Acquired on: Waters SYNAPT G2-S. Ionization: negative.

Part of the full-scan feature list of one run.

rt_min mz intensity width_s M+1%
5.83 692.321 8.6e2 17 -
5.84 444.245 6.9e3 7 25
5.84 206.082 3.7e3 4 -
5.84 557.292 3.1e3 11 -
5.84 285.170 2.1e3 5 -
5.84 571.307 2.0e3 12 -
5.84 657.321 1.7e3 5 -
5.84 511.287 1.6e3 9 -
5.84 716.343 1.4e3 13 58
5.84 701.416 1.3e3 8 -
5.84 617.294 1.1e3 9 46
5.84 425.182 1.1e3 7 -
5.84 274.070 1.1e3 4 -
5.84 658.374 9.8e2 5 -
5.84 383.171 9.5e2 5 -
5.84 662.315 9.3e2 56 -
5.84 506.224 8.9e2 7 -
5.86 658.340 2.1e3 11 -
5.86 855.427 1.4e3 7 52
5.86 629.322 1.4e3 13 -
5.86 776.342 1.3e3 6 -
5.86 265.111 1.2e3 5 -
5.86 1006.464 1.2e3 8 -
5.86 630.326 9.3e2 8 -
5.86 784.324 9.2e2 5 -
5.86 679.300 8.9e2 7 -
5.89 636.298 4.7e3 6 38
5.89 243.171 3.6e3 7 -
5.89 440.250 2.9e3 8 27
5.89 649.768 2.5e3 5 87
5.89 551.282 2.2e3 6 34
5.89 1013.522 2.1e3 6 -
5.89 364.187 1.8e3 6 -
5.89 392.182 1.3e3 12 -
5.89 576.272 1.3e3 15 -
5.89 389.184 1.2e3 9 -
5.89 700.351 1.1e3 17 -
5.89 526.285 1.1e3 13 -
5.91 971.462 5.0e3 6 53
5.91 746.335 3.7e3 7 48
